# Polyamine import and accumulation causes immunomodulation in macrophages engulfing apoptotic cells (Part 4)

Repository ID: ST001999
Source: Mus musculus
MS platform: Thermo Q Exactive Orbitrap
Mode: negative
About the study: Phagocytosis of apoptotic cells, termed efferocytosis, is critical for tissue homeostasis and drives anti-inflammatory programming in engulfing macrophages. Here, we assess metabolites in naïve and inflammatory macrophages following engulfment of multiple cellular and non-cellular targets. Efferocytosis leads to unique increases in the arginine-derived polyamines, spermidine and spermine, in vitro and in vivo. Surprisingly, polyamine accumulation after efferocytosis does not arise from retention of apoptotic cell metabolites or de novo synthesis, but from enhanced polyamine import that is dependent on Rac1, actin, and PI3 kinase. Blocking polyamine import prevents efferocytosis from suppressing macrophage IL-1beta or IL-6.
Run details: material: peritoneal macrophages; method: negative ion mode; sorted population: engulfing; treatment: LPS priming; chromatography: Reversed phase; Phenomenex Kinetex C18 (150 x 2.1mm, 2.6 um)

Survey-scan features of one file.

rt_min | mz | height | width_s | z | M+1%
1.77 | 88.011 | 1.7e4 | 9 | - | -
1.77 | 142.086 | 1.2e4 | 12 | - | -
1.78 | 175.078 | 1.4e5 | 4 | 1 | 16
1.78 | 115.005 | 5.8e4 | 23 | - | -
1.78 | 127.039 | 5.4e4 | 61 | - | -
1.78 | 375.052 | 4.4e4 | 5 | - | -
1.78 | 108.044 | 4.3e4 | 6 | - | -
1.78 | 239.094 | 3.6e4 | 8 | - | -
1.78 | 321.080 | 3.4e4 | 6 | - | -
1.78 | 116.042 | 3.4e4 | 15 | - | -
1.78 | 177.094 | 3.2e4 | 5 | - | -
1.78 | 193.008 | 3.2e4 | 13 | - | -
1.78 | 140.034 | 3.0e4 | 20 | - | -
1.78 | 171.138 | 2.8e4 | 26 | - | -
1.78 | 136.039 | 2.7e4 | 6 | - | -
1.78 | 153.029 | 2.6e4 | 12 | - | -
1.78 | 153.066 | 2.6e4 | 13 | - | -
1.78 | 92.032 | 2.2e4 | 20 | - | -
1.78 | 267.160 | 2.2e4 | 1 | - | -
1.78 | 131.984 | 2.0e4 | 18 | - | -
1.79 | 93.000 | 8.7e4 | 9 | - | -
1.79 | 283.110 | 5.0e4 | 1 | - | -
1.79 | 157.061 | 4.3e4 | 16 | - | -
1.79 | 98.043 | 2.8e4 | 18 | - | -
1.79 | 342.134 | 2.8e4 | 1 | - | -
1.79 | 117.002 | 2.4e4 | 25 | - | -
1.79 | 209.084 | 2.2e4 | 4 | - | -
1.79 | 128.045 | 1.8e4 | 50 | - | -
1.79 | 152.082 | 1.7e4 | 10 | - | -
1.79 | 135.038 | 1.6e4 | 10 | - | -
1.79 | 364.061 | 1.6e4 | 2 | - | -
1.79 | 137.071 | 1.5e4 | 10 | - | -
1.79 | 307.065 | 1.3e5 | 5 | - | -
1.79 | 254.176 | 1.2e5 | 1 | - | -
1.79 | 117.054 | 8.5e4 | 27 | - | -
1.79 | 635.283 | 4.8e4 | 2 | - | -
1.79 | 131.070 | 3.9e4 | 28 | - | -
1.79 | 394.975 | 2.8e4 | 3 | - | -
1.79 | 76.002 | 1.5e4 | 4 | - | -
1.79 | 93.027 | 1.4e4 | 19 | - | -
1.80 | 331.142 | 1.5e5 | 2 | 2 | 27
1.80 | 310.163 | 1.4e5 | 1 | - | -
1.80 | 368.976 | 1.4e5 | 1 | - | -
1.80 | 105.044 | 1.3e5 | 19 | - | -
1.80 | 367.031 | 7.2e4 | 4 | - | -
1.80 | 301.041 | 6.7e4 | 4 | - | -
1.80 | 377.076 | 5.4e4 | 4 | - | -
1.80 | 172.097 | 5.4e4 | 30 | - | -
1.80 | 223.100 | 5.1e4 | 5 | - | -
1.80 | 122.023 | 3.6e4 | 18 | - | -
1.80 | 663.291 | 3.4e4 | 1 | - | -
1.80 | 281.121 | 3.0e4 | 2 | - | -
1.80 | 281.088 | 2.9e4 | 5 | - | -
1.80 | 343.099 | 2.9e4 | 6 | - | -
1.80 | 201.113 | 2.8e4 | 3 | - | -
1.80 | 125.899 | 2.6e4 | 4 | - | -
1.80 | 222.066 | 2.6e4 | 4 | - | -
1.80 | 343.141 | 2.6e4 | 2 | - | -
1.80 | 170.978 | 2.4e4 | 6 | - | -
1.80 | 435.019 | 2.4e4 | 3 | - | -
1.80 | 237.116 | 2.3e4 | 6 | - | -
1.80 | 126.066 | 2.3e4 | 10 | - | -
1.80 | 171.076 | 2.3e4 | 11 | - | -
1.80 | 177.041 | 1.7e4 | 8 | - | -
1.80 | 99.924 | 1.6e4 | 17 | - | -
1.80 | 148.062 | 1.6e4 | 5 | - | -
1.80 | 381.101 | 1.6e4 | 2 | - | -
1.80 | 146.054 | 1.5e4 | 7 | - | -
1.80 | 149.054 | 1.5e4 | 9 | - | -
1.80 | 431.047 | 1.4e4 | 3 | - | -
1.80 | 353.070 | 1.7e5 | 6 | 1 | 15
1.80 | 125.034 | 1.6e5 | 60 | - | -
1.80 | 150.066 | 1.4e5 | 18 | - | -
1.80 | 156.065 | 1.3e5 | 27 | - | -
1.80 | 363.060 | 1.1e5 | 4 | - | -
1.80 | 345.049 | 9.1e4 | 9 | 1 | 20
1.80 | 300.043 | 8.5e4 | 4 | - | -
1.80 | 140.045 | 8.3e4 | 14 | - | -
1.80 | 267.072 | 7.6e4 | 6 | - | -
1.80 | 164.045 | 6.9e4 | 12 | - | -
1.80 | 377.021 | 6.1e4 | 3 | - | -
1.80 | 151.060 | 5.0e4 | 21 | - | -
1.80 | 133.039 | 5.0e4 | 19 | - | -
1.80 | 110.071 | 4.5e4 | 10 | - | -
1.80 | 104.017 | 4.4e4 | 27 | - | -
1.80 | 367.086 | 4.3e4 | 5 | - | -
1.80 | 201.149 | 4.2e4 | 3 | - | -
1.80 | 126.055 | 3.5e4 | 17 | - | -
1.80 | 164.082 | 3.0e4 | 10 | - | -
1.80 | 141.066 | 2.5e4 | 12 | - | -
1.80 | 194.973 | 2.2e4 | 12 | - | -
1.80 | 341.179 | 2.1e4 | 3 | - | -
1.80 | 283.264 | 2.1e4 | 13 | - | -
1.80 | 227.165 | 1.9e4 | 3 | - | -
1.80 | 282.084 | 1.8e4 | 3 | - | -
1.80 | 139.061 | 1.8e4 | 18 | - | -
1.80 | 210.078 | 1.7e4 | 4 | - | -
1.80 | 683.267 | 1.6e4 | 2 | - | -
1.80 | 118.028 | 1.5e4 | 3 | - | -
1.80 | 223.063 | 1.4e4 | 3 | - | -
